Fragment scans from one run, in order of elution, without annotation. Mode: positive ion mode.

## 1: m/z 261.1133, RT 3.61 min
143.996 : 100%
121.039 : 90%
242.076 : 82%
257.100 : 82%
82.035 : 81%
232.099 : 76%
203.037 : 75%
221.045 : 75%
169.026 : 72%
202.937 : 71%
160.986 : 68%
166.985 : 67%
219.043 : 65%
105.069 : 64%
200.925 : 64%
236.922 : 63%
221.021 : 57%
174.999 : 50%
229.056 : 49%
256.046 : 47%
130.091 : 46%
220.942 : 46%
242.156 : 46%
151.076 : 44%
241.164 : 43%
196.954 : 35%
204.029 : 35%
108.084 : 33%
173.085 : 32%
82.098 : 31%
258.994 : 26%
82.082 : 21%
112.986 : 18%
164.153 : 15%

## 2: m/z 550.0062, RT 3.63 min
337.111 : 100%
526.989 : 88%
519.002 : 77%
509.996 : 73%
451.494 : 67%
133.086 : 66%
539.003 : 61%
115.959 : 58%
321.928 : 58%
414.097 : 58%
289.907 : 56%
262.126 : 55%
443.220 : 53%
444.058 : 50%
362.975 : 50%
494.535 : 50%
184.075 : 49%
528.000 : 49%
392.889 : 48%
402.172 : 48%
540.485 : 48%
102.016 : 47%
440.863 : 47%
545.957 : 47%
320.017 : 45%
201.018 : 44%
215.059 : 44%
228.900 : 44%
237.945 : 43%
331.007 : 43%
404.484 : 43%
531.491 : 42%
241.065 : 41%
275.880 : 41%
291.347 : 40%
334.944 : 40%

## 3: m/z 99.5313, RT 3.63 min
97.029 : 100%
87.004 : 71%
79.017 : 39%
89.019 : 38%
88.004 : 36%
88.023 : 35%
82.013 : 33%
96.007 : 32%
97.011 : 32%
98.018 : 29%
97.990 : 28%

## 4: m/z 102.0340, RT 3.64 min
88.022 : 100%
79.017 : 95%
92.024 : 18%
97.029 : 18%
100.034 : 13%
84.956 : 13%
97.005 : 6%

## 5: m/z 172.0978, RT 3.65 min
88.018 : 100%
149.943 : 96%
109.095 : 85%
117.996 : 83%
137.065 : 83%
114.089 : 80%
130.010 : 80%
116.970 : 79%
87.889 : 76%
130.968 : 66%
148.020 : 65%
154.967 : 62%
128.020 : 61%
131.935 : 58%
143.996 : 52%
153.941 : 46%
123.970 : 44%
140.061 : 37%
137.044 : 25%
113.108 : 23%

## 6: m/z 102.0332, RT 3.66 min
88.023 : 100%
79.017 : 72%
97.035 : 38%
100.030 : 27%
81.013 : 24%
84.959 : 23%
99.949 : 17%
89.066 : 9%

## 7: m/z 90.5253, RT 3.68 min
88.023 : 100%
79.017 : 51%
87.004 : 26%

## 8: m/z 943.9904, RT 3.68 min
943.986 : 100%
437.471 : 37%
447.025 : 36%
558.747 : 34%
532.487 : 32%
542.998 : 30%
715.792 : 30%
451.488 : 29%
705.484 : 28%
816.012 : 27%
660.841 : 27%
330.758 : 24%
700.992 : 24%
760.425 : 22%
373.163 : 22%
786.205 : 20%
375.872 : 20%
595.792 : 19%
677.359 : 19%
421.379 : 19%
471.233 : 19%
565.960 : 19%
867.991 : 19%
673.804 : 18%
829.986 : 18%
408.758 : 18%
823.241 : 18%
253.027 : 17%
423.922 : 16%
709.174 : 16%
808.436 : 16%
826.798 : 16%
922.047 : 16%
178.999 : 15%
413.920 : 15%
656.060 : 15%

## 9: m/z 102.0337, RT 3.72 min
88.023 : 100%
79.018 : 69%
97.026 : 34%
100.032 : 20%
91.001 : 15%
87.990 : 12%
84.960 : 9%
88.072 : 5%

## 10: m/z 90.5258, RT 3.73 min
88.022 : 100%
79.017 : 32%
78.001 : 19%
88.096 : 6%

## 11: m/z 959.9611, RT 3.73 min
959.966 : 100%
250.034 : 30%
409.474 : 30%
459.059 : 30%
770.203 : 28%
869.297 : 28%
233.074 : 27%
845.707 : 27%
254.062 : 27%
606.486 : 27%
761.872 : 26%
172.097 : 26%
853.792 : 25%
472.572 : 24%
427.264 : 24%
201.955 : 23%
766.054 : 23%
742.835 : 23%
713.888 : 22%
841.826 : 22%
366.967 : 22%
845.389 : 21%
923.000 : 21%
605.189 : 20%
713.532 : 20%
958.040 : 20%
902.016 : 20%
808.006 : 19%
260.953 : 19%
521.119 : 19%
472.848 : 18%
844.927 : 18%
889.182 : 18%
957.991 : 17%
541.900 : 17%
940.953 : 17%

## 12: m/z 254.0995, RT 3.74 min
254.103 : 100%
172.098 : 84%
213.012 : 35%
231.149 : 29%
183.089 : 28%
231.019 : 28%
195.000 : 28%
212.991 : 28%
154.982 : 27%
245.073 : 27%
161.997 : 27%
192.946 : 26%
219.169 : 26%
212.150 : 25%
186.027 : 25%
239.145 : 24%
248.004 : 24%
194.080 : 24%
122.069 : 23%
122.100 : 23%
248.998 : 21%
219.210 : 17%
194.010 : 16%
187.027 : 15%
195.028 : 14%
190.051 : 12%
230.895 : 12%
178.116 : 10%
136.865 : 4%
174.172 : 3%

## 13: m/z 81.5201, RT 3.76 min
79.017 : 100%
79.517 : 29%
79.089 : 27%

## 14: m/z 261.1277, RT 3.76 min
261.129 : 100%
239.143 : 23%
211.826 : 18%
243.156 : 16%
141.001 : 15%
101.948 : 14%
180.016 : 13%
120.995 : 13%
132.902 : 13%
145.002 : 13%
167.103 : 12%
203.041 : 12%
125.970 : 12%
200.120 : 11%
183.032 : 11%
220.962 : 11%
221.945 : 10%
191.127 : 10%
228.061 : 10%
237.050 : 10%
221.030 : 9%
226.144 : 9%
219.031 : 8%
211.150 : 8%
109.031 : 7%
138.180 : 1%
192.077 : 1%

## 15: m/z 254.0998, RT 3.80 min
254.101 : 100%
172.095 : 70%
173.103 : 51%
87.044 : 45%
223.045 : 40%
213.026 : 33%
186.113 : 32%
241.980 : 32%
148.054 : 31%
238.915 : 28%
134.964 : 27%
222.134 : 27%
235.175 : 27%
219.213 : 26%
107.940 : 26%
222.099 : 25%
195.006 : 22%
159.080 : 21%
105.028 : 20%
143.998 : 20%
239.155 : 20%
234.167 : 19%
194.000 : 18%
231.028 : 18%
249.105 : 17%
237.176 : 16%
147.117 : 15%
208.064 : 15%
140.021 : 9%
235.108 : 5%

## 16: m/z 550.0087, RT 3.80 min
519.000 : 100%
338.105 : 40%
474.679 : 39%
233.091 : 35%
376.983 : 35%
295.861 : 34%
468.217 : 30%
527.985 : 29%
519.525 : 28%
527.524 : 28%
337.100 : 27%
341.180 : 26%
529.012 : 26%
526.996 : 26%
161.990 : 25%
325.070 : 25%
305.142 : 25%
245.930 : 24%
115.962 : 23%
229.927 : 23%
301.962 : 23%
489.315 : 23%
491.133 : 23%
211.106 : 22%
288.912 : 22%
510.006 : 22%
527.490 : 22%
447.017 : 22%
409.060 : 21%
519.578 : 21%
464.885 : 20%
529.047 : 20%
547.357 : 20%
359.020 : 20%
365.153 : 20%
294.246 : 19%

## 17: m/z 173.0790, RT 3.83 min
173.076 : 100%
150.011 : 44%
105.037 : 36%
132.006 : 32%
155.978 : 30%
151.005 : 28%
104.006 : 27%
131.933 : 24%
157.133 : 24%
148.982 : 22%
88.029 : 16%
87.992 : 8%

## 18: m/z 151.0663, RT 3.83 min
128.022 : 100%
127.010 : 91%
121.972 : 67%
110.010 : 65%
132.003 : 60%
144.966 : 59%
147.032 : 58%
132.959 : 56%
141.022 : 56%
109.060 : 49%
104.910 : 48%
140.060 : 41%
97.989 : 39%

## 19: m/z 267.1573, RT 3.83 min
267.156 : 100%
186.110 : 40%
126.077 : 40%
111.119 : 36%
228.070 : 36%
220.995 : 31%
257.136 : 31%
226.132 : 28%
172.098 : 28%
254.094 : 27%
239.144 : 26%
223.907 : 22%
156.976 : 21%
221.033 : 21%
140.982 : 20%
198.957 : 16%
123.113 : 12%
182.844 : 7%

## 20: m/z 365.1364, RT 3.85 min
365.136 : 100%
337.174 : 20%
284.117 : 18%
341.283 : 18%
348.992 : 17%
172.095 : 17%
325.063 : 17%
343.236 : 17%
295.998 : 15%
120.083 : 15%
175.110 : 14%
308.891 : 14%
339.028 : 14%
241.081 : 13%
326.207 : 13%
335.002 : 13%
212.041 : 13%
279.953 : 13%
254.103 : 12%
94.067 : 12%
306.700 : 11%
201.038 : 11%
275.151 : 11%
280.719 : 11%
215.021 : 11%
233.070 : 11%
322.219 : 11%
107.033 : 11%
247.085 : 10%
325.199 : 10%
361.655 : 10%
359.246 : 8%
281.276 : 8%
321.135 : 8%
307.108 : 7%
344.973 : 7%

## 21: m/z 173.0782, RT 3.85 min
173.081 : 100%
132.083 : 38%
150.014 : 38%
84.960 : 35%
131.932 : 33%
149.067 : 31%
125.984 : 29%
132.005 : 26%
165.086 : 26%
92.956 : 23%
86.984 : 22%
149.935 : 19%
113.958 : 16%
167.914 : 13%
159.997 : 13%

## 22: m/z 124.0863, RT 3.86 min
124.089 : 100%
98.977 : 47%
107.060 : 39%
100.036 : 37%
112.018 : 31%
113.034 : 31%
83.942 : 7%

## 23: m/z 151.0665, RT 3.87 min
128.020 : 100%
149.062 : 95%
128.047 : 69%
113.960 : 67%
135.094 : 67%
119.020 : 57%
123.977 : 55%
110.015 : 51%
120.888 : 40%
148.875 : 23%
140.115 : 14%

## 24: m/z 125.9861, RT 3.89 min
84.959 : 100%
102.987 : 37%
115.047 : 35%
124.050 : 35%
107.082 : 31%
108.043 : 30%
93.984 : 27%
87.064 : 26%
85.960 : 20%
120.982 : 16%

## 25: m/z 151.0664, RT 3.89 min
128.048 : 100%
89.064 : 91%
133.093 : 91%
146.033 : 87%
136.993 : 84%
128.025 : 76%
140.039 : 75%
151.066 : 71%
142.065 : 66%
110.007 : 62%
90.974 : 49%
104.010 : 44%
144.978 : 43%
124.114 : 35%

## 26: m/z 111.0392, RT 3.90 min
88.025 : 100%
79.018 : 59%
97.027 : 58%
106.036 : 41%
87.003 : 39%
109.039 : 37%
100.020 : 32%
77.998 : 31%
101.033 : 26%
99.011 : 25%
101.055 : 21%
100.090 : 16%
88.124 : 7%

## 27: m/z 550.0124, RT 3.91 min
518.999 : 100%
509.988 : 55%
337.103 : 54%
101.956 : 52%
451.492 : 50%
113.966 : 47%
324.876 : 47%
527.991 : 43%
541.008 : 42%
302.986 : 41%
525.983 : 41%
528.126 : 40%
484.992 : 39%
511.012 : 39%
353.044 : 38%
395.482 : 36%
429.033 : 36%
141.020 : 35%
341.231 : 35%
247.901 : 34%
337.156 : 34%
338.109 : 34%
277.083 : 33%
499.269 : 33%
404.265 : 33%
510.018 : 33%
519.985 : 33%
526.019 : 33%
428.033 : 32%
536.789 : 32%
424.454 : 31%
440.980 : 31%
209.167 : 31%
470.989 : 30%
526.989 : 30%
365.145 : 29%

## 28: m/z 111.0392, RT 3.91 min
88.024 : 100%
97.031 : 44%
87.002 : 41%
79.017 : 38%
96.008 : 35%
82.024 : 19%
87.870 : 18%
103.023 : 18%
109.035 : 18%
100.034 : 14%
99.012 : 13%
98.916 : 12%
108.020 : 7%

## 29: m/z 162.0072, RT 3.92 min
151.065 : 100%
143.997 : 86%
97.996 : 63%
139.977 : 57%
137.057 : 54%
121.975 : 51%
149.062 : 51%
144.990 : 46%
101.037 : 41%
116.957 : 41%
84.959 : 38%
140.053 : 38%
101.954 : 36%
105.034 : 35%
139.081 : 32%
153.128 : 31%
148.902 : 30%

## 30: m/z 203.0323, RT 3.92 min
143.994 : 100%
88.010 : 50%
190.985 : 50%
134.013 : 43%
193.095 : 43%
201.094 : 38%
130.086 : 37%
167.059 : 36%
198.136 : 36%
195.014 : 35%
160.985 : 34%
143.015 : 33%
178.996 : 32%
84.958 : 29%
142.972 : 27%
201.058 : 24%
138.987 : 23%
163.016 : 20%
180.014 : 20%
180.166 : 16%
163.105 : 3%

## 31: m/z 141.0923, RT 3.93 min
82.027 : 100%
113.964 : 41%
116.969 : 40%
127.973 : 38%
97.971 : 30%
123.954 : 22%
118.961 : 20%

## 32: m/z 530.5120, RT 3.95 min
458.919 : 100%
510.010 : 73%
247.035 : 72%
454.200 : 72%
519.017 : 72%
219.119 : 70%
304.976 : 69%
131.089 : 68%
484.300 : 67%
349.062 : 63%
431.958 : 62%
527.995 : 62%
300.113 : 58%
438.920 : 58%
344.984 : 56%
408.115 : 56%
339.914 : 55%
292.921 : 54%
373.374 : 53%
460.556 : 53%
495.009 : 53%
518.986 : 53%
144.981 : 52%
253.182 : 52%
395.486 : 49%
443.091 : 49%
497.999 : 49%
383.118 : 48%
242.933 : 47%
498.487 : 47%
318.170 : 46%
385.117 : 46%
476.049 : 46%
501.261 : 46%
323.226 : 45%
470.211 : 45%

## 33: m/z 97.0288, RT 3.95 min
97.028 : 100%
78.983 : 94%

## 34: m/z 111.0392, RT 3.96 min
88.024 : 100%
97.028 : 100%
108.043 : 72%
79.019 : 66%
100.016 : 61%
87.088 : 54%
109.027 : 54%
106.031 : 51%
96.007 : 49%
76.983 : 45%
91.028 : 45%
111.041 : 39%
99.015 : 34%
86.975 : 30%
87.005 : 27%

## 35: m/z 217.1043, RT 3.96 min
217.107 : 100%
178.996 : 19%
134.081 : 18%
116.005 : 16%
139.086 : 16%
95.086 : 15%
133.964 : 14%
176.935 : 14%
97.990 : 13%
158.084 : 13%
159.002 : 13%
172.097 : 13%
87.045 : 13%
191.216 : 13%
107.086 : 12%
157.956 : 12%
188.029 : 12%
125.059 : 11%
177.989 : 11%
192.998 : 11%
175.103 : 11%
180.014 : 11%
195.049 : 10%
203.061 : 9%
194.948 : 8%
194.998 : 7%

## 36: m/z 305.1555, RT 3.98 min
305.158 : 100%
292.057 : 58%
220.077 : 50%
273.948 : 47%
227.203 : 46%
261.072 : 44%
140.994 : 41%
265.965 : 40%
291.218 : 40%
241.927 : 40%
259.049 : 40%
101.948 : 39%
225.033 : 39%
106.062 : 38%
201.111 : 37%
265.070 : 37%
212.942 : 36%
247.069 : 36%
162.005 : 35%
229.080 : 35%
243.994 : 34%
246.042 : 34%
303.152 : 34%
97.967 : 33%
213.090 : 33%
182.998 : 32%
214.092 : 31%
223.883 : 31%
263.042 : 31%
272.939 : 31%
153.006 : 29%
201.044 : 27%
247.047 : 25%
259.885 : 25%
263.087 : 25%
281.046 : 25%

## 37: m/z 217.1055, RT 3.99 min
217.104 : 100%
179.827 : 16%
95.084 : 15%
199.137 : 13%
184.115 : 12%
195.960 : 12%
107.084 : 12%
173.121 : 12%
135.121 : 10%
151.957 : 10%
198.181 : 10%
175.992 : 10%
125.004 : 9%
199.039 : 9%
97.998 : 9%
151.936 : 9%
153.971 : 9%
177.936 : 9%
175.916 : 8%
193.117 : 8%
197.016 : 8%
184.963 : 8%
179.001 : 7%
188.992 : 7%
105.039 : 7%
133.924 : 7%
177.004 : 7%
179.790 : 6%
174.952 : 6%
160.987 : 3%
177.065 : 2%
147.921 : 1%
170.853 : 1%

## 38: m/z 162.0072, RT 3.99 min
117.039 : 100%
143.993 : 100%
151.063 : 100%
114.943 : 89%
114.019 : 86%
105.031 : 85%
160.070 : 85%
120.962 : 78%
127.094 : 72%
137.053 : 71%
139.977 : 69%
153.156 : 68%
162.006 : 61%
84.958 : 58%
110.040 : 58%
116.968 : 39%
134.833 : 36%
140.850 : 28%
115.910 : 7%

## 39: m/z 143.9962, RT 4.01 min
102.972 : 100%
84.961 : 67%
143.999 : 61%
104.006 : 51%
105.933 : 50%
133.068 : 45%
98.089 : 37%

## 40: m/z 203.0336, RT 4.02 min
143.999 : 100%
162.007 : 98%
180.018 : 68%
197.014 : 47%
160.992 : 47%
181.010 : 44%
171.074 : 43%
200.103 : 42%
130.082 : 41%
133.006 : 41%
182.025 : 39%
101.956 : 38%
140.103 : 38%
184.982 : 30%
130.060 : 29%
144.099 : 28%
145.012 : 28%
187.127 : 28%
175.995 : 19%
178.980 : 15%
144.954 : 11%
111.919 : 6%

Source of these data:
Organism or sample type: Homo sapiens
MS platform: maXis (Bruker Daltonics maXis series)
Preparation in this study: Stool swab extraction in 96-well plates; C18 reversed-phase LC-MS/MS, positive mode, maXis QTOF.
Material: human stool
Title: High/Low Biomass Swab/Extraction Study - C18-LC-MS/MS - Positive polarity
